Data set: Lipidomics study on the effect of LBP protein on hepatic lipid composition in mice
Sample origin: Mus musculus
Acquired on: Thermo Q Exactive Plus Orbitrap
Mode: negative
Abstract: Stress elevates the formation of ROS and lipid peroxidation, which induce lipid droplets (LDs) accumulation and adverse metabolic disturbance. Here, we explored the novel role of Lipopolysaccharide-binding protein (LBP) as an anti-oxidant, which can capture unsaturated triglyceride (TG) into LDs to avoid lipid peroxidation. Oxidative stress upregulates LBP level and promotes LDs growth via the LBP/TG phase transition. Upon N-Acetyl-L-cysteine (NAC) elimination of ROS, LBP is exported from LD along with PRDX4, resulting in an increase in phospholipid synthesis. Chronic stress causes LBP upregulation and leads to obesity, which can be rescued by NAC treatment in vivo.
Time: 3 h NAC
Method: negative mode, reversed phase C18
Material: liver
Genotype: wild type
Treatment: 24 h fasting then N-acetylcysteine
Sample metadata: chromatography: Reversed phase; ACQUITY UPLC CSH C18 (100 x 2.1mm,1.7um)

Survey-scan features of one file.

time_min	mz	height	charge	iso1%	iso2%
16.26	1153.8678	1.1e5	-	-	-
16.26	221.9024	9.7e4	-	-	-
16.26	1164.3564	9.5e4	-	-	-
16.26	1151.3500	9.0e4	-	-	-
16.26	712.4868	7.0e4	-	-	-
16.26	245.9834	6.8e4	-	-	-
16.29	1002.8512	1.2e5	-	-	-
16.29	1442.0125	5.9e4	1	76	-
16.31	1121.9215	3.0e5	1	68	31
16.31	1095.9060	2.8e5	1	70	28
16.31	850.7861	8.1e4	-	-	-
16.36	1069.8905	1.9e5	1	72	26
16.36	248.9217	1.0e5	-	-	-
16.38	1403.9945	7.7e5	1	81	35
16.40	1081.8648	7.0e4	-	-	-
16.43	1431.0143	3.4e5	1	45	-
16.43	215.0139	1.3e5	-	-	-
16.45	1107.8813	1.3e5	1	78	-
16.45	1002.8517	1.2e5	1	67	34
16.45	1483.0386	7.0e4	-	-	-
16.47	1457.0291	2.7e5	1	49	-
16.47	928.8351	1.3e5	1	64	-
16.50	1109.9239	8.3e4	1	68	-
16.52	954.8508	4.4e5	1	63	21
16.52	1083.9068	1.2e5	1	72	-
16.52	850.7872	8.1e4	-	-	-
16.52	212.8494	6.5e4	-	-	-
16.57	978.8505	1.2e5	1	68	-
16.57	737.4944	1.1e5	2	67	-
16.57	1152.3572	8.5e4	2	135	-
16.57	739.0039	8.5e4	-	-	-
16.57	713.4943	7.0e4	-	-	-
16.59	723.4784	3.0e5	2	111	-
16.59	387.1145	7.5e4	-	-	-
16.59	1165.3646	7.2e4	2	114	-
16.59	727.5101	6.8e4	2	75	-
16.62	1047.8404	1.3e5	-	-	-
16.64	1123.9371	8.1e5	1	75	29
16.64	948.8610	8.2e4	-	-	-
16.64	1191.9297	5.8e4	-	-	-
16.66	1097.9217	5.2e5	1	73	33
16.66	1004.8666	9.3e4	1	73	36
16.69	1459.0436	7.4e4	1	49	-
16.71	942.8505	1.1e5	1	52	-
16.76	930.8509	8.4e5	1	61	22
16.78	956.8664	4.9e5	1	64	22
16.78	920.8222	1.2e5	-	-	-
16.81	1111.9374	2.8e5	1	73	28
16.81	904.8350	2.5e5	1	62	22
16.85	723.4783	3.7e5	2	96	-
16.85	737.4945	1.1e5	2	78	-
16.88	242.1760	1.1e5	-	-	-
16.88	345.1044	6.7e4	-	-	-
16.88	257.0513	6.3e4	-	-	-
16.90	299.0986	1.4e5	-	-	-
16.92	980.8666	7.0e4	-	-	-
16.95	1125.9535	3.8e5	1	75	23
16.95	1324.1573	2.5e5	1	99	41
16.95	918.8504	2.3e5	1	68	18
16.95	944.8663	1.3e5	1	54	-
16.97	877.6629	6.0e4	-	-	-
17.04	851.5643	1.6e5	-	-	-
17.04	857.6756	1.5e5	-	-	-
17.04	860.6946	9.3e4	-	-	-
17.04	765.5265	6.2e4	-	-	-
17.07	958.8819	3.8e5	1	67	30
17.07	922.8371	6.0e4	-	-	-
17.09	932.8664	6.5e5	1	60	24
17.09	405.3010	1.2e5	-	-	-
17.09	384.9353	9.8e4	-	-	-
17.09	452.9228	7.5e4	-	-	-
17.11	248.9608	2.7e5	-	-	-
17.11	316.9477	2.1e5	-	-	-
17.11	377.2728	1.4e5	1	21	-
17.11	723.9812	9.2e4	-	-	-
17.11	216.0061	7.5e4	-	-	-
17.11	368.9076	5.9e4	-	-	-
17.14	790.5399	3.3e5	1	51	16
17.14	859.6909	2.0e5	-	-	-
17.14	764.5218	1.7e5	-	-	-
17.14	858.6790	1.0e5	-	-	-
17.14	845.6758	7.5e4	-	-	-
17.14	831.6597	6.9e4	-	-	-
17.14	768.5477	6.8e4	-	-	-
17.14	788.5216	6.0e4	1	59	-
17.16	1486.1646	1.3e5	1	101	53
17.16	361.1634	9.6e4	1	26	-
17.16	214.7829	7.0e4	-	-	-
17.16	216.7801	5.9e4	-	-	-
17.18	1322.1405	1.7e5	1	101	55
17.21	1392.2196	3.1e5	1	117	58
17.21	946.8815	1.4e5	1	61	25
17.30	919.7111	6.3e4	1	79	38
17.30	1099.8838	6.1e4	1	65	64
17.33	960.8977	2.5e5	1	80	24
17.40	1324.1553	7.3e4	-	-	-
17.40	333.1352	7.0e4	-	-	-
17.42	1390.2036	1.8e5	1	104	66
17.42	1554.2284	9.6e4	1	132	64
17.42	276.0521	6.4e4	-	-	-
17.42	350.1253	6.0e4	-	-	-
17.45	1461.2869	1.1e5	-	-	-
17.54	243.9529	1.3e5	-	-	-
17.54	294.9501	8.8e4	-	-	-
17.54	306.9191	6.1e4	-	-	-
17.83	200.8583	6.6e4	-	-	-
18.06	1258.1246	3.6e5	1	99	46
18.09	1281.1260	6.8e4	-	-	-
18.13	216.0061	7.4e4	-	-	-
18.23	1326.1865	3.1e5	1	104	54
18.27	1348.1845	6.1e4	1	114	90
18.42	311.2016	1.5e5	-	-	-
18.49	492.1090	3.8e5	-	-	-
18.49	495.1086	8.4e4	-	-	-
18.56	348.8788	6.5e4	-	-	-
18.65	345.9088	7.4e4	-	-	-
18.68	494.1059	3.7e5	-	-	-
18.68	325.2172	9.2e4	-	-	-
18.70	344.8850	2.0e5	1	12	-
18.91	301.2191	6.5e4	-	-	-
18.94	263.7721	7.9e4	-	-	-
18.94	248.9218	7.7e4	-	-	-
18.94	379.2684	7.3e4	-	-	-
18.96	201.8016	4.2e5	-	-	-
18.96	321.8139	1.7e5	-	-	-
18.96	496.1027	1.3e5	-	-	-
18.96	207.1386	1.2e5	-	-	-
18.96	261.7750	7.8e4	-	-	-
18.96	239.7601	7.5e4	-	-	-
18.98	241.7577	1.3e5	-	-	-
19.08	299.9189	4.0e5	-	-	-
19.08	539.7871	7.1e4	1	35	-
19.10	319.8169	1.7e5	1	14	-
19.13	243.7549	8.3e4	-	-	-
19.13	214.9997	6.1e4	-	-	-
19.19	346.8819	1.8e5	-	-	-
19.22	553.8393	1.1e5	-	-	-
19.22	323.8110	5.9e4	-	-	-
19.24	221.8420	2.4e5	-	-	-
19.24	357.8786	1.7e5	-	-	-
19.24	266.1513	1.0e5	-	-	-
19.24	207.0658	8.1e4	-	-	-
19.24	256.8217	7.5e4	-	-	-
19.24	253.8265	6.6e4	-	-	-
19.24	261.8126	6.3e4	-	-	-
19.26	257.8189	1.1e6	-	-	-
19.26	255.8220	1.0e6	-	-	-
19.26	297.8690	7.5e5	-	-	-
19.26	259.8158	4.1e5	-	-	-
19.26	219.8450	3.5e5	-	-	-
19.26	301.8629	2.5e5	-	-	-
19.26	207.8363	8.1e4	-	-	-
19.26	205.8392	8.0e4	-	-	-
19.26	258.8187	8.0e4	1	20	-
19.38	212.8494	1.2e5	-	-	-
19.38	209.8493	9.0e4	-	-	-
19.40	299.8659	6.8e5	-	-	-
19.40	261.8923	1.3e5	-	-	-
19.40	263.8893	8.2e4	-	-	-
19.40	401.9241	6.8e4	-	-	-
19.43	399.9272	9.1e4	-	-	-
19.54	493.1117	9.3e4	-	-	-
19.61	206.8503	7.2e4	-	-	-
19.75	359.8762	8.0e4	-	-	-
19.89	307.8978	6.1e4	-	-	-
19.94	216.0061	7.6e4	-	-	-
20.13	210.8484	9.4e4	-	-	-
20.15	212.9105	1.5e5	-	-	-
20.15	208.8483	6.6e4	-	-	-
20.25	404.9222	6.6e4	-	-	-
20.27	316.9091	7.7e4	-	-	-
20.29	214.9997	6.0e4	-	-	-
20.34	208.0645	4.9e5	1	7	5
20.34	425.8653	7.6e4	-	-	-
20.34	535.7929	6.8e4	1	32	-
20.36	554.8405	7.2e4	1	43	-
20.36	282.9176	6.5e4	-	-	-
20.36	314.9073	5.8e4	-	-	-
20.39	493.8527	6.1e4	-	-	-
20.41	294.9501	1.6e5	-	-	-
20.43	367.9064	4.6e5	1	16	-
20.43	201.9403	1.2e5	-	-	-
20.43	238.9316	6.5e4	-	-	-
20.46	204.9399	2.1e5	-	-	-
20.46	222.8777	7.2e4	-	-	-
20.46	236.9300	7.1e4	-	-	-
20.48	202.9392	1.4e5	-	-	-
20.48	387.1144	1.3e5	1	16	-
20.48	206.9420	8.6e4	-	-	-
20.48	203.9405	8.6e4	-	-	-
20.48	200.9396	6.2e4	-	-	-
20.50	435.8939	2.2e5	1	19	-
20.50	503.8814	1.8e5	1	21	8
20.50	1124.3764	1.0e5	1	31	90
20.50	639.8571	8.3e4	1	25	-
20.50	1122.3789	7.8e4	1	40	-
20.50	306.9190	7.1e4	-	-	-
20.50	442.8940	6.3e4	-	-	-
20.55	334.9725	6.5e4	-	-	-
20.58	578.8697	8.3e4	-	-	-
20.58	510.8814	6.9e4	-	-	-
20.60	571.8692	9.4e4	-	-	-
20.60	707.8443	6.4e4	-	-	-
20.60	646.8569	6.4e4	-	-	-
20.62	394.8905	1.2e5	-	-	-
20.62	834.5280	1.0e5	-	-	-
20.62	412.8521	9.5e4	-	-	-
20.62	400.9092	8.3e4	-	-	-
20.67	316.9477	8.2e5	1	6	2
20.67	452.9228	7.2e5	1	9	4
20.67	248.9607	6.9e5	1	5	2
20.67	810.5298	1.6e5	1	45	18
20.67	363.8758	8.1e4	-	-	-
20.72	588.8983	6.9e5	1	9	5
20.72	384.9353	6.5e5	1	7	3
20.74	520.9101	7.0e5	1	9	4
20.74	656.8858	4.5e5	1	12	-
20.74	724.8730	3.8e5	-	-	-
20.74	792.8606	2.5e5	1	14	8
20.74	604.8724	2.0e5	-	-	-
20.74	536.8840	1.8e5	-	-	-
20.74	672.8596	1.6e5	-	-	-
20.74	860.8480	1.5e5	1	18	-
20.74	928.8365	8.8e4	-	-	-
20.74	876.8229	7.0e4	-	-	-
20.76	740.8472	1.4e5	1	19	12
20.76	468.8965	1.3e5	-	-	-
20.76	808.8348	1.1e5	1	16	-
20.86	922.5803	1.2e5	-	-	-
20.93	249.9778	7.5e5	-	-	-
20.93	235.9258	6.7e5	-	-	-
20.93	225.8970	1.9e5	-	-	-
20.93	352.8536	9.8e4	-	-	-
20.95	804.5755	1.1e6	1	44	17
20.95	826.5612	9.7e5	1	51	-
20.95	692.6204	9.1e5	1	49	-
20.95	762.5084	8.3e5	1	47	-
20.95	878.5924	7.4e5	1	59	20
20.95	790.5397	7.1e5	1	49	16
20.95	694.6353	4.9e5	1	46	14
20.95	857.6754	4.2e5	1	61	-
20.95	738.5086	4.0e5	1	43	30
20.95	666.6049	3.3e5	1	43	-
20.95	742.5395	3.0e5	1	41	20
20.95	885.5507	2.9e5	1	44	13
20.95	582.5111	2.8e5	1	42	-
20.95	859.6902	2.7e5	1	52	13
20.95	714.5085	2.6e5	1	46	19
20.95	747.5667	2.5e5	1	51	-
20.95	680.6206	2.4e5	1	44	12
20.95	778.5608	2.3e5	1	50	-
20.95	610.5419	1.8e5	1	43	-
20.95	831.6606	1.6e5	1	40	-
20.95	690.6049	1.4e5	1	54	-
20.95	800.5453	1.4e5	1	55	-
20.95	876.5768	1.3e5	1	49	-
20.95	845.6759	1.2e5	1	61	-
20.95	788.5220	1.0e5	1	67	-
20.95	775.5971	1.0e5	1	38	-
20.95	918.5466	1.0e5	-	-	-
20.95	922.5811	9.7e4	-	-	-
20.95	870.5479	9.1e4	1	37	-
20.95	898.5817	9.1e4	1	48	-
20.95	540.3308	8.1e4	1	37	-
20.95	760.6077	7.1e4	1	55	-
20.95	824.5449	6.9e4	-	-	-
20.95	794.5319	6.7e4	-	-	-
20.95	835.5309	5.9e4	-	-	-
21.00	362.9408	1.0e5	1	20	-
21.05	582.8810	6.8e4	-	-	-
21.12	226.9658	6.7e4	-	-	-
21.38	709.6107	7.3e4	1	50	-
21.50	747.5663	7.4e4	-	-	-
22.12	215.0139	7.8e4	-	-	-
